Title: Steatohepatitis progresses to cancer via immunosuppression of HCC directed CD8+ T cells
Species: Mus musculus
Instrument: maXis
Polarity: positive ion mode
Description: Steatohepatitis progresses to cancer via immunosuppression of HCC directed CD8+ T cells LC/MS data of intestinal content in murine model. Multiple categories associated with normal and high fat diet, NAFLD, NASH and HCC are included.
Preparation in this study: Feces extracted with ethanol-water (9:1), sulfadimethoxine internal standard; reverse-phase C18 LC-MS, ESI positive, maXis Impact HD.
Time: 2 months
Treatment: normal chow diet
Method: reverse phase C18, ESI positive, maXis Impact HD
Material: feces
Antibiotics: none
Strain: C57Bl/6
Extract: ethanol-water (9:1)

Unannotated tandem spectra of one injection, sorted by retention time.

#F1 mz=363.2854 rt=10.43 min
mz,intensity
75.0425,7
110.0616,6
165.1138,6
200.9913,5
203.0061,5
256.1840,6
316.1203,6
352.0622,8
361.2693,6
363.2858,100

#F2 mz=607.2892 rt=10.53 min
mz,intensity
184.0709,6
334.2337,5
447.2154,8
460.2279,10
461.2275,7
533.2503,10
535.2679,9
605.3699,6
605.4794,5
607.2914,100

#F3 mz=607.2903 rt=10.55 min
mz,intensity
184.0736,11
334.2412,6
433.2128,7
533.2704,7
534.2574,7
535.2678,12
604.3618,6
605.3478,9
605.4755,7
607.2932,100

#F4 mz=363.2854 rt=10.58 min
mz,intensity
112.1186,4
193.1049,4
195.0700,5
245.1482,3
245.8096,5
285.1681,4
307.7455,3
320.1591,4
339.2172,17
363.2822,100

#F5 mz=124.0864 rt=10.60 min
mz,intensity
123.0905,12
123.9090,2
124.0384,75
124.0865,100

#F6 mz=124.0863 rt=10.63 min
mz,intensity
80.0522,4
124.0865,100

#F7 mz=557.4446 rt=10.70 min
mz,intensity
217.1475,5
254.1734,7
295.0965,5
341.2350,10
359.2470,5
378.2867,100
378.7948,31
379.2880,9
415.2746,7
557.4420,44

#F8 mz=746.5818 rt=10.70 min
mz,intensity
267.2635,24
341.3061,40
387.2768,51
387.7783,35
507.2817,21
566.4258,100
566.9276,57
567.4279,61
567.9259,45
568.4299,24

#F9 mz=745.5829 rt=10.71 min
mz,intensity
184.0724,52
341.3016,30
381.2943,63
382.2987,100
383.3033,66
387.2740,93
387.7746,51
566.4338,90
566.9316,61
567.4337,49

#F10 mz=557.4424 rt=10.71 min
mz,intensity
131.0010,10
245.1568,22
341.2368,15
341.3066,8
359.2468,18
378.2880,100
378.7947,43
379.2885,11
415.2776,15
557.4393,23

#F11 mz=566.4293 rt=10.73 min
mz,intensity
208.9921,19
267.2668,19
341.3081,24
387.2730,100
387.7795,42
388.2719,31
388.7750,46
433.2479,48
435.2442,17
451.2638,16

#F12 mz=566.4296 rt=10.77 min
mz,intensity
267.2657,17
341.3028,28
385.7729,17
387.2737,100
387.7748,53
388.2782,42
388.7740,30
415.2325,16
433.2416,36
507.2828,14

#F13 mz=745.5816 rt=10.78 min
mz,intensity
184.0725,60
381.2948,72
382.3010,67
383.3062,37
387.2735,60
388.2743,49
566.4310,100
566.9242,70
567.4317,55
567.9333,38

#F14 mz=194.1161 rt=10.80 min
mz,intensity
114.0530,7
135.0400,18
154.9657,8
177.1010,5
194.1150,100

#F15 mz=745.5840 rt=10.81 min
mz,intensity
184.0710,51
381.2964,59
382.2975,39
383.3008,56
387.2744,38
507.2820,32
566.4294,100
566.9330,97
567.4284,56
567.9308,39

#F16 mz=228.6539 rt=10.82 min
mz,intensity
90.9778,26
156.9537,39
163.9658,100
182.9569,35
185.0930,30
189.9948,58
190.1163,49
204.9749,42
217.1420,23
224.9445,32

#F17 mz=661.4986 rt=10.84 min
mz,intensity
87.0433,4
234.1031,4
299.9647,5
337.2325,63
338.2443,13
347.2534,7
348.2626,8
524.5026,7
658.4706,5
661.4985,100

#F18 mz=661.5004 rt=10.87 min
mz,intensity
337.2323,91
338.2345,13
341.2415,5
347.2530,15
348.2537,7
514.3702,5
524.4842,5
658.5043,10
659.4681,5
661.5040,100

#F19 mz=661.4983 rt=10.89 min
mz,intensity
254.2408,9
259.1758,6
337.2318,93
339.2428,9
347.2540,21
381.0118,7
523.4766,7
524.5034,6
659.3417,7
661.4977,100

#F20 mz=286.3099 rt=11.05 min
mz,intensity
116.9697,66
126.1331,71
215.8810,68
220.8660,74
233.9035,84
244.8824,84
247.9561,66
261.8860,100
279.9110,82
284.2817,74

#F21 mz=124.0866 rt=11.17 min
mz,intensity
97.0782,1
124.0869,100

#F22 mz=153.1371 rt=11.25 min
mz,intensity
134.0694,5
153.1365,100

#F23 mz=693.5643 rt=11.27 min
mz,intensity
351.2596,4
353.2644,4
355.2592,7
367.3070,3
467.3641,3
650.3863,3
690.4738,4
691.4617,5
691.5038,11
693.5644,100

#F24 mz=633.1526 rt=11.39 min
mz,intensity
223.0635,10
287.0010,8
355.0662,10
371.1024,10
372.0959,8
373.0947,22
374.0987,12
447.1162,15
631.4396,10
633.1501,100

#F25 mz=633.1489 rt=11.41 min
mz,intensity
223.0600,6
225.0560,6
299.0618,5
356.0705,7
357.0718,4
372.0983,9
373.0966,18
374.0916,5
447.1142,4
633.1503,100

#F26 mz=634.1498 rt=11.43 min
mz,intensity
224.0625,11
225.0598,13
301.0569,12
356.0688,9
373.0962,12
374.0982,11
632.4432,9
632.4874,8
632.5379,12
634.1478,100

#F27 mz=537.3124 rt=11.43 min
mz,intensity
219.2158,6
236.2451,7
282.2748,7
284.2916,5
292.8517,4
294.2767,4
357.0755,4
414.2315,4
535.2835,8
537.3117,100

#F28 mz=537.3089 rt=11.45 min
mz,intensity
184.0825,6
281.2848,5
282.2773,19
283.2764,5
390.2598,5
424.7141,5
459.6907,5
500.8872,5
535.4858,5
537.3091,100

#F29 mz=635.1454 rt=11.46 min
mz,intensity
121.1079,4
301.1629,4
467.3830,4
612.1797,5
632.4379,5
632.4890,5
633.0923,5
633.1490,100
633.4987,8
635.1489,48

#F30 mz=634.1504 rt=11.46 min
mz,intensity
124.0102,9
167.0562,9
286.0082,11
357.0707,11
373.0990,9
374.1140,8
631.4233,9
631.4754,14
632.5008,18
634.1509,100

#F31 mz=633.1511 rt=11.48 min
mz,intensity
225.0433,10
242.7913,8
285.0086,8
287.0219,9
355.0640,19
357.0660,21
372.1065,18
373.1015,17
374.0914,8
633.1510,100

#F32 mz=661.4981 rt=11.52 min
mz,intensity
327.0766,4
439.1969,5
440.2213,4
495.2776,10
496.2632,5
523.4895,3
551.3251,11
552.3456,4
607.3889,8
661.5005,100

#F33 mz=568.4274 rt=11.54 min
mz,intensity
119.0845,9
145.0996,14
155.0827,10
157.0983,9
159.1151,10
171.1178,9
183.1155,9
211.1504,13
476.3655,26
568.4262,100

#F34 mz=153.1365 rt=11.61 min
mz,intensity
111.0653,11
112.0718,12
123.0883,12
136.0882,13
153.1380,100

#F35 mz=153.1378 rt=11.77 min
mz,intensity
112.0494,5
153.1398,100

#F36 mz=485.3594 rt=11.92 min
mz,intensity
120.0804,5
123.1217,5
220.9336,4
288.9232,6
321.1635,6
423.7538,6
461.2854,5
466.3363,5
483.4135,7
485.3604,100

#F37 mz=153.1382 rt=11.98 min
mz,intensity
92.9056,4
153.1367,100

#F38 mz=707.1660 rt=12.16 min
mz,intensity
223.0637,8
225.0555,9
301.0597,11
359.0298,9
372.1024,9
373.0933,13
446.1186,10
663.4631,11
704.5074,8
707.1684,100

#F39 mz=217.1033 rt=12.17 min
mz,intensity
90.9791,8
137.9243,11
158.0976,12
200.1208,8
214.7869,4
215.2570,5
217.1020,100

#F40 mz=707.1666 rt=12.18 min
mz,intensity
184.0699,9
225.0424,6
357.0705,7
371.1028,8
373.1007,11
607.3939,21
663.4570,13
664.4635,7
704.4850,6
707.1666,100

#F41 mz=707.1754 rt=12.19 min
mz,intensity
151.0428,9
184.0725,12
224.0676,10
299.0534,11
373.0962,23
374.1020,15
431.0912,14
664.4539,9
705.4899,10
707.1654,100

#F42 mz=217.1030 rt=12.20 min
mz,intensity
133.9300,9
135.1171,8
135.9354,11
151.9384,16
174.9512,9
200.1105,12
214.9480,8
217.1039,100

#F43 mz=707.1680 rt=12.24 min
mz,intensity
224.0634,7
286.0100,8
355.0653,6
356.0757,6
373.0954,7
447.1344,6
607.3848,11
608.4006,8
663.4512,9
707.1666,100

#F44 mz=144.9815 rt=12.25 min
mz,intensity
103.0502,12
121.9658,100
131.9576,7
133.9615,7
135.9680,11
144.9852,65

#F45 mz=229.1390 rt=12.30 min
mz,intensity
85.0627,6
108.0011,6
114.9820,6
140.9017,7
144.9828,6
181.9733,6
184.8838,25
186.9805,8
204.1020,8
229.1376,100

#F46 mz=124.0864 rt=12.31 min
mz,intensity
80.0525,2
124.0860,100

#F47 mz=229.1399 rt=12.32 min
mz,intensity
145.9535,12
148.0887,9
149.0681,9
158.9665,8
186.9579,10
186.9785,16
200.9622,5
211.1210,9
221.0341,8
229.1399,100

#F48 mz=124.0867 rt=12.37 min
mz,intensity
121.9773,2
124.0864,100

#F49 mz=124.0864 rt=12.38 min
mz,intensity
83.0611,2
124.0871,100

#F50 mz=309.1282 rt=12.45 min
mz,intensity
184.8825,12
193.1212,13
225.1405,8
240.8982,8
250.1285,9
255.0085,9
262.1553,10
265.0520,12
267.1323,14
309.1293,100

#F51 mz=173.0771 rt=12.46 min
mz,intensity
130.0597,26
151.9366,8
153.0294,7
153.9613,10
173.0753,100

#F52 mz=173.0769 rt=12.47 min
mz,intensity
130.0585,9
132.0687,9
133.9303,5
158.0717,7
169.9561,8
173.0767,100

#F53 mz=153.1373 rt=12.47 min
mz,intensity
149.9640,6
153.1372,100

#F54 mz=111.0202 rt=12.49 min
mz,intensity
89.0007,53
100.0127,100
101.0111,36
101.9511,36
106.0150,82
109.0144,73

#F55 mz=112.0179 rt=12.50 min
mz,intensity
88.0050,100
97.0094,15
98.0065,83
99.9536,25
100.0164,20
106.0118,22
108.9198,14
109.0186,69
110.0145,12

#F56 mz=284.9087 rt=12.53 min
mz,intensity
116.0677,15
192.8699,30
233.8959,18
238.8772,16
243.8808,22
261.8907,27
262.8885,24
263.8880,17
279.9035,100
280.9060,18

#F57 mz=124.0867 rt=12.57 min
mz,intensity
123.0912,7
123.9631,1
124.0381,11
124.0864,100

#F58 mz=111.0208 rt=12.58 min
mz,intensity
88.0045,62
88.9997,24
97.0111,69
100.0131,30
106.0159,54
109.0186,100

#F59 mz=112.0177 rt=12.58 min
mz,intensity
79.0012,11
88.0059,43
89.0033,25
97.0103,100
98.0072,47
100.0154,21
106.0153,62
107.0120,10
109.0190,38
110.0156,13

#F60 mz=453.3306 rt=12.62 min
mz,intensity
127.0169,9
132.9870,9
187.0325,26
258.8110,7
284.8181,7
331.0814,9
353.0791,8
436.4153,8
451.3256,7
453.3308,100
